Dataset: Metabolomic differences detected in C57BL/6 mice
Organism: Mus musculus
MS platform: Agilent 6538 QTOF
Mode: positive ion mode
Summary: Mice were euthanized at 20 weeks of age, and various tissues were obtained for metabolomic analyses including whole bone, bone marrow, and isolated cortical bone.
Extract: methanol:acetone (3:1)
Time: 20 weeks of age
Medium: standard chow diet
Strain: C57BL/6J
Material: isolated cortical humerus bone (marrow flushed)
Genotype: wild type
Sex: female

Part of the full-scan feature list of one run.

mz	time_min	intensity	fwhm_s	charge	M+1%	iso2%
381.243	5.30	6.2e3	12	1	28	-
365.273	5.30	6.1e3	5	1	23	-
240.230	5.30	5.2e3	11	-	-	-
748.935	5.30	3.6e3	10	-	-	-
784.506	5.30	3.4e3	22	1	58	90
662.392	5.30	3.4e3	16	-	-	-
564.357	5.30	2.6e3	10	-	-	-
688.586	5.30	2.6e3	15	-	-	-
523.270	5.30	2.4e3	8	-	-	-
215.961	5.30	2.3e3	30	-	-	-
149.115	5.30	1.8e3	7	-	-	-
898.485	5.30	1.6e3	18	-	-	-
213.139	5.30	1.5e3	20	-	-	-
196.128	5.30	1.4e3	12	-	-	-
297.074	5.30	1.4e3	7	-	-	-
930.533	5.30	1.4e3	19	-	-	-
245.133	5.30	1.3e3	25	-	-	-
577.512	5.32	4.8e3	33	-	-	-
271.158	5.32	4.8e3	12	-	-	-
178.006	5.32	3.9e3	15	-	-	-
550.342	5.32	2.4e3	16	-	-	-
344.293	5.32	2.3e3	10	-	-	-
578.339	5.32	2.3e3	14	-	-	-
764.943	5.32	2.0e3	5	-	-	-
739.533	5.32	2.0e3	8	-	-	-
369.265	5.32	1.8e3	12	-	-	-
851.489	5.32	1.7e3	10	-	-	-
810.512	5.34	8.2e3	27	1	51	-
199.985	5.34	5.6e3	35	-	-	-
397.250	5.34	3.8e3	12	-	-	-
737.520	5.34	3.6e3	10	-	-	-
452.158	5.34	2.4e3	25	-	-	-
833.494	5.34	2.4e3	15	-	-	-
606.372	5.34	2.2e3	14	-	-	-
448.262	5.34	2.0e3	7	-	-	-
822.526	5.34	1.8e3	10	-	-	-
176.136	5.34	1.6e3	11	-	-	-
604.352	5.34	1.6e3	29	-	-	-
799.539	5.34	1.5e3	11	-	-	-
551.493	5.34	1.4e3	18	-	-	-
593.356	5.34	1.4e3	7	-	-	-
800.542	5.34	1.3e3	14	-	-	-
893.464	5.37	6.9e3	10	1	53	35
764.520	5.37	6.6e3	12	-	-	-
762.521	5.37	4.6e3	14	1	56	-
580.348	5.37	4.3e3	14	1	37	-
461.778	5.37	3.9e3	7	2	42	-
682.403	5.37	3.8e3	12	1	46	-
171.182	5.37	3.1e3	82	-	-	-
582.336	5.37	2.8e3	12	-	-	-
749.516	5.37	2.8e3	8	-	-	-
900.562	5.37	2.6e3	10	1	63	-
842.569	5.37	2.6e3	18	-	-	-
760.505	5.37	2.1e3	16	-	-	-
806.487	5.37	1.9e3	19	-	-	-
536.326	5.37	1.8e3	10	-	-	-
465.770	5.37	1.4e3	14	-	-	-
490.768	5.37	1.4e3	15	-	-	-
296.044	5.39	5.8e3	18	-	-	-
622.362	5.39	4.8e3	14	-	-	-
872.532	5.39	2.9e3	11	1	71	-
298.040	5.39	2.7e3	16	-	-	-
522.308	5.39	2.7e3	11	-	-	-
844.522	5.39	1.9e3	16	-	-	-
929.525	5.39	1.5e3	22	-	-	-
770.551	5.41	2.6e3	16	-	-	-
842.517	5.41	2.5e3	12	-	-	-
740.507	5.41	2.1e3	15	-	-	-
795.561	5.41	1.9e3	19	-	-	-
154.056	5.41	1.6e3	7	-	-	-
676.375	5.41	1.4e3	14	-	-	-
579.528	5.41	1.4e3	12	-	-	-
588.318	5.43	3.0e3	10	-	-	-
850.547	5.43	2.7e3	22	1	63	-
784.496	5.46	2.5e3	10	-	-	-
475.321	5.46	2.3e3	11	-	-	-
564.324	5.46	2.3e3	7	-	-	-
638.428	5.46	2.2e3	8	-	-	-
552.318	5.46	1.9e3	12	-	-	-
222.984	5.46	1.8e3	11	-	-	-
417.045	5.46	1.6e3	12	-	-	-
538.309	5.48	4.4e3	12	1	30	-
260.948	5.48	2.3e3	14	-	-	-
770.947	5.48	1.8e3	7	-	-	-
762.963	5.50	3.6e3	10	-	-	-
126.961	5.50	3.2e3	8	-	-	-
359.084	5.50	3.1e3	12	-	-	-
494.357	5.50	2.7e3	11	-	-	-
771.623	5.50	2.5e3	12	1	68	-
777.556	5.50	2.2e3	16	-	-	-
516.301	5.50	2.1e3	7	-	-	-
159.003	5.50	1.9e3	16	-	-	-
192.995	5.50	1.9e3	22	-	-	-
759.978	5.50	1.9e3	7	-	-	-
368.036	5.50	1.3e3	22	-	-	-
510.289	5.52	3.1e3	11	-	-	-
169.055	5.52	3.0e3	19	-	-	-
490.321	5.52	2.3e3	12	-	-	-
884.569	5.52	1.7e3	7	-	-	-
338.337	5.52	1.4e3	40	-	-	-
453.157	5.52	1.3e3	11	-	-	-
488.306	5.55	9.0e3	11	1	33	-
486.287	5.55	4.1e3	10	-	-	-
500.283	5.55	2.7e3	7	-	-	-
283.160	5.55	2.6e3	11	-	-	-
112.050	5.55	2.5e3	30	-	-	-
256.255	5.55	1.6e3	14	-	-	-
689.554	5.55	1.6e3	10	-	-	-
913.555	5.55	1.3e3	15	-	-	-
177.019	5.57	5.5e3	31	-	-	-
661.516	5.57	2.7e3	8	-	-	-
109.940	5.57	2.6e3	14	-	-	-
262.946	5.57	1.9e3	20	-	-	-
282.271	5.57	1.9e3	8	-	-	-
142.082	5.57	1.8e3	10	-	-	-
218.041	5.57	1.6e3	10	-	-	-
153.116	5.57	1.5e3	15	-	-	-
480.742	5.59	5.5e3	8	-	-	-
462.294	5.59	5.4e3	8	1	31	-
452.306	5.59	3.9e3	8	-	-	-
174.148	5.59	3.1e3	14	-	-	-
738.295	5.59	1.6e3	11	-	-	-
498.231	5.59	1.3e3	5	-	-	-
921.509	5.62	9.7e3	8	1	53	19
361.269	5.62	8.6e3	10	-	-	-
564.242	5.62	6.1e3	11	1	38	-
937.487	5.62	5.0e3	10	1	53	33
469.772	5.62	4.7e3	8	2	47	-
483.790	5.62	4.4e3	11	-	-	-
586.220	5.62	4.3e3	12	-	-	-
546.254	5.62	3.8e3	12	-	-	-
235.163	5.62	3.8e3	12	-	-	-
916.557	5.62	2.4e3	8	1	69	-
387.283	5.62	2.2e3	11	-	-	-
552.294	5.62	2.1e3	10	-	-	-
628.206	5.64	3.6e3	11	-	-	-
111.943	5.64	2.6e3	15	-	-	-
540.240	5.64	2.6e3	14	-	-	-
582.210	5.64	1.8e3	7	-	-	-
509.276	5.64	1.6e3	15	-	-	-
640.160	5.64	1.4e3	8	-	-	-
210.109	5.64	1.3e3	15	-	-	-
1051.566	5.66	3.3e3	10	1	64	38
546.246	5.66	3.2e3	14	-	-	-
1029.582	5.66	1.9e3	11	-	-	-
1027.561	5.66	1.6e3	10	1	72	-
1005.582	5.66	1.6e3	7	-	-	-
282.277	5.66	1.6e3	14	-	-	-
1073.542	5.66	1.6e3	10	-	-	-
354.276	5.66	1.3e3	8	-	-	-
126.965	5.68	4.5e3	7	-	-	-
128.069	5.68	4.2e3	16	-	-	-
339.284	5.68	4.1e3	10	1	33	-
1007.599	5.68	4.1e3	8	1	63	-
337.270	5.68	3.8e3	10	-	-	-
468.303	5.68	3.7e3	5	-	-	-
784.467	5.68	2.9e3	5	-	-	-
305.154	5.68	2.6e3	41	-	-	-
530.647	5.68	2.3e3	8	-	-	-
244.148	5.68	2.3e3	10	-	-	-
496.331	5.68	2.3e3	10	-	-	-
296.038	5.68	2.2e3	15	-	-	-
273.183	5.68	1.7e3	5	-	-	-
596.189	5.68	1.5e3	11	-	-	-
610.326	5.68	1.3e3	19	-	-	-
313.269	5.71	6.9e3	10	-	-	-
500.267	5.71	5.7e3	14	-	-	-
111.940	5.71	4.5e3	11	-	-	-
522.253	5.71	2.5e3	8	-	-	-
584.234	5.71	2.4e3	15	-	-	-
310.303	5.71	1.7e3	12	-	-	-
227.000	5.71	1.5e3	14	-	-	-
642.195	5.71	1.5e3	7	-	-	-
240.095	5.73	7.4e3	11	-	-	-
166.133	5.73	7.2e3	22	-	-	-
479.287	5.73	6.5e3	11	-	-	-
653.543	5.73	6.3e3	16	1	37	-
520.275	5.73	5.4e3	11	1	31	-
542.254	5.73	3.7e3	10	1	39	-
538.237	5.73	3.2e3	10	-	-	-
584.242	5.73	2.8e3	12	-	-	-
567.294	5.73	2.4e3	8	-	-	-
1033.621	5.73	2.3e3	18	1	89	-
963.626	5.73	2.1e3	7	1	67	-
216.059	5.73	2.1e3	12	-	-	-
597.226	5.73	1.4e3	31	-	-	-
1006.458	5.73	1.4e3	12	-	-	-
903.496	5.73	1.3e3	14	-	-	-
925.511	5.75	7.1e3	16	1	52	-
947.488	5.75	4.6e3	25	-	-	-
949.507	5.75	3.2e3	19	-	-	-
625.515	5.75	3.2e3	10	1	51	-
271.978	5.75	3.0e3	14	-	-	-
267.261	5.75	2.5e3	18	-	-	-
604.352	5.75	1.7e3	12	-	-	-
415.208	5.75	1.5e3	11	-	-	-
770.551	5.75	1.3e3	8	-	-	-
579.260	5.75	1.3e3	10	-	-	-
139.104	5.77	8.6e3	40	-	-	-
955.516	5.77	5.1e3	15	1	55	-
907.519	5.77	4.2e3	25	-	-	-
498.247	5.77	4.2e3	14	-	-	-
473.245	5.77	4.0e3	11	-	-	-
599.497	5.77	3.7e3	15	1	41	-
625.506	5.77	3.3e3	18	1	49	-
303.183	5.77	2.4e3	10	-	-	-
890.565	5.77	2.0e3	16	-	-	-
905.505	5.77	2.0e3	19	-	-	-
583.318	5.77	1.8e3	15	-	-	-
1020.593	5.77	1.5e3	18	1	65	-
556.208	5.77	1.5e3	10	-	-	-
514.225	5.77	1.3e3	7	-	-	-
989.472	5.80	4.0e3	18	1	56	51
226.152	5.80	3.2e3	93	-	-	-
883.521	5.80	3.1e3	16	1	71	-
452.269	5.80	2.9e3	10	-	-	-
1016.492	5.80	2.2e3	12	1	61	-
601.508	5.80	2.2e3	14	-	-	-
471.235	5.80	1.8e3	12	-	-	-
655.554	5.80	1.7e3	15	-	-	-
182.958	5.80	1.7e3	35	-	-	-
1003.431	5.80	1.6e3	10	1	78	-
332.091	5.80	1.5e3	19	-	-	-
161.106	5.80	1.4e3	5	-	-	-
268.262	5.80	1.3e3	15	-	-	-
943.472	5.82	4.7e3	16	-	-	-
493.105	5.82	3.8e3	11	-	-	-
945.467	5.82	3.2e3	18	-	-	-
474.252	5.82	2.5e3	11	-	-	-
1005.452	5.82	2.2e3	14	-	-	-
937.561	5.82	1.9e3	10	-	-	-
1047.436	5.82	1.5e3	16	1	86	103
280.020	5.82	1.5e3	12	-	-	-
425.324	5.82	1.5e3	5	-	-	-
495.262	5.84	6.6e3	10	-	-	-
965.539	5.84	5.7e3	10	1	52	-
491.786	5.84	5.4e3	7	-	-	-
505.797	5.84	5.2e3	8	-	-	-
908.523	5.84	2.5e3	16	-	-	-
981.508	5.84	2.3e3	10	-	-	-
941.477	5.84	2.2e3	14	1	55	-
967.470	5.84	1.9e3	19	1	68	-
393.081	5.84	1.6e3	11	-	-	-
538.511	5.84	1.5e3	16	-	-	-
109.081	5.84	1.3e3	22	-	-	-
473.745	5.84	1.3e3	10	-	-	-
449.146	5.87	1.0e4	20	1	27	-
468.341	5.87	1.0e4	11	1	27	-
900.541	5.87	9.6e3	7	1	59	-
885.539	5.87	8.5e3	14	1	57	-
603.523	5.87	8.4e3	15	1	55	-
471.122	5.87	8.1e3	15	1	27	-
502.751	5.87	4.5e3	8	-	-	-
310.016	5.87	2.7e3	29	-	-	-
927.514	5.87	2.7e3	16	-	-	-
141.933	5.87	2.6e3	34	-	-	-
288.032	5.87	2.5e3	16	-	-	-
490.321	5.87	2.5e3	10	-	-	-
128.140	5.87	2.4e3	18	-	-	-
266.051	5.87	1.8e3	30	-	-	-
488.298	5.87	1.7e3	10	-	-	-
1001.432	5.87	1.5e3	12	-	-	-
479.828	5.87	1.5e3	8	-	-	-
960.580	5.87	1.4e3	8	-	-	-
509.080	5.87	1.4e3	14	-	-	-
576.501	5.87	1.3e3	7	-	-	-
440.308	5.89	8.1e3	10	-	-	-
495.123	5.89	7.3e3	14	-	-	-
113.935	5.89	3.1e3	22	-	-	-
462.286	5.89	2.2e3	11	-	-	-
511.098	5.89	1.7e3	14	-	-	-
545.653	5.89	1.7e3	5	-	-	-
240.235	5.89	1.5e3	25	-	-	-
778.565	5.89	1.4e3	7	-	-	-
866.578	5.91	7.5e3	11	1	64	-
876.542	5.91	5.6e3	16	1	68	-
220.059	5.91	4.7e3	10	-	-	-
524.249	5.91	4.3e3	10	-	-	-
470.820	5.91	3.0e3	5	-	-	-
579.528	5.91	2.4e3	10	1	55	-
395.097	5.91	2.2e3	12	-	-	-
112.046	5.91	1.9e3	12	-	-	-
452.158	5.93	6.7e3	14	-	-	-
496.215	5.93	5.0e3	14	-	-	-
357.241	5.93	4.6e3	38	-	-	-
116.106	5.93	3.2e3	16	-	-	-
489.113	5.93	3.0e3	16	-	-	-
974.488	5.93	2.7e3	10	-	-	-
899.577	5.93	1.8e3	11	-	-	-
175.118	5.93	1.6e3	19	-	-	-
765.549	5.93	1.6e3	8	-	-	-
862.621	5.96	8.1e3	8	-	-	-
444.756	5.96	6.2e3	8	2	51	-
926.493	5.96	4.6e3	11	-	-	-
941.549	5.96	4.6e3	7	1	52	-
876.671	5.96	4.5e3	8	1	58	-
928.480	5.96	4.4e3	8	-	-	-
972.492	5.96	4.0e3	15	-	-	-
930.497	5.96	3.9e3	10	-	-	-
878.686	5.96	3.3e3	12	-	-	-
929.499	5.96	3.2e3	8	-	-	-
936.520	5.96	3.0e3	7	1	84	77
865.564	5.96	2.4e3	5	-	-	-
971.483	5.96	2.2e3	22	-	-	-
999.504	5.96	1.7e3	7	-	-	-
870.536	5.98	8.1e3	15	1	50	-
502.323	5.98	7.0e3	12	-	-	-
868.514	5.98	6.0e3	5	1	55	-
849.039	5.98	5.0e3	5	1	74	-
864.633	5.98	3.8e3	8	-	-	-
737.529	5.98	3.8e3	8	1	54	-
217.097	5.98	3.6e3	12	-	-	-
1259.846	5.98	3.6e3	5	-	-	-
975.512	5.98	2.9e3	10	1	75	-
924.490	5.98	2.7e3	12	-	-	-
1256.709	5.98	2.3e3	5	-	-	-
550.318	5.98	2.2e3	12	-	-	-
984.447	5.98	1.9e3	7	-	-	-
831.056	6.00	7.0e3	7	-	-	-
913.513	6.00	7.0e3	7	-	-	-
843.564	6.00	6.9e3	5	-	-	-
383.161	6.00	5.9e3	10	-	-	-
1245.331	6.00	4.7e3	5	2	116	-
433.758	6.00	4.6e3	7	-	-	-
908.491	6.00	4.1e3	10	-	-	-
386.162	6.00	3.7e3	8	-	-	-
1253.329	6.00	2.5e3	5	-	-	-
1276.322	6.00	2.4e3	5	-	-	-
829.042	6.02	9.2e3	5	-	-	-
430.742	6.02	7.9e3	7	2	46	-
432.751	6.02	6.6e3	8	-	-	-
890.525	6.02	5.9e3	10	1	52	61
898.459	6.02	5.5e3	11	1	61	81
1233.331	6.02	5.2e3	5	2	104	-
896.531	6.02	4.6e3	5	1	56	-
1231.822	6.02	4.1e3	5	2	98	-
948.489	6.02	4.0e3	11	1	65	-
1221.837	6.02	3.8e3	5	1	72	-
1220.325	6.02	3.6e3	7	1	106	-
841.568	6.02	3.5e3	12	-	-	-
359.163	6.02	2.9e3	7	-	-	-
906.493	6.02	2.8e3	8	-	-	-
870.680	6.02	2.7e3	5	-	-	-
839.046	6.02	2.7e3	5	-	-	-
1240.822	6.02	2.5e3	5	-	-	-
868.665	6.02	2.5e3	8	-	-	-
903.477	6.02	2.3e3	5	-	-	-
1238.809	6.02	2.2e3	5	2	130	-
880.698	6.02	2.2e3	10	-	-	-
1250.818	6.02	2.1e3	5	2	102	-
1262.813	6.02	2.1e3	8	-	-	-
1244.320	6.02	1.9e3	5	-	-	-
950.508	6.02	1.8e3	30	-	-	-
951.524	6.02	1.7e3	22	-	-	-
852.670	6.05	8.1e3	8	1	48	-
361.163	6.05	7.3e3	8	-	-	-
862.500	6.05	6.7e3	8	-	-	-
854.684	6.05	5.7e3	10	1	59	-
419.741	6.05	5.1e3	8	-	-	-
844.667	6.05	3.8e3	7	-	-	-
805.046	6.05	3.8e3	5	-	-	-
934.520	6.05	3.4e3	8	1	79	-
422.753	6.05	3.4e3	8	-	-	-
1209.835	6.05	2.7e3	7	-	-	-
1207.327	6.05	2.3e3	5	1	116	-
513.799	6.07	9.4e3	7	-	-	-
524.265	6.07	8.5e3	7	-	-	-
139.100	6.07	7.7e3	5	-	-	-
1009.564	6.07	5.5e3	8	1	69	-
420.754	6.07	5.3e3	7	-	-	-
814.040	6.07	4.2e3	7	-	-	-
884.517	6.07	3.4e3	14	-	-	-
846.681	6.07	2.7e3	5	-	-	-
925.493	6.07	2.6e3	14	-	-	-
923.484	6.07	2.3e3	8	-	-	-
337.161	6.09	1.0e4	10	-	-	-
866.525	6.09	7.0e3	11	-	-	-
867.533	6.09	7.0e3	8	1	83	55
421.760	6.09	6.1e3	7	-	-	-
860.524	6.09	5.3e3	18	1	60	-
864.508	6.09	4.8e3	12	1	81	-
882.500	6.09	3.7e3	11	1	80	-
1566.124	6.09	3.2e3	7	-	-	-
1197.333	6.09	2.9e3	5	-	-	-
1215.328	6.09	2.2e3	5	-	-	-
927.517	6.09	2.1e3	5	-	-	-
339.176	6.11	1.0e4	10	-	-	-
1542.124	6.11	6.1e3	7	1	72	-
335.165	6.11	5.8e3	10	-	-	-
796.062	6.11	5.3e3	7	-	-	-
1173.327	6.11	4.0e3	7	-	-	-
1181.328	6.11	3.5e3	10	-	-	-
1192.327	6.11	2.8e3	5	-	-	-
1202.812	6.11	2.7e3	5	-	-	-
1216.820	6.11	2.1e3	8	-	-	-
842.519	6.14	8.2e3	11	1	44	-
408.250	6.14	7.0e3	8	-	-	-
406.740	6.14	6.3e3	10	2	58	-
781.042	6.14	6.2e3	5	-	-	-
408.749	6.14	6.1e3	11	-	-	-
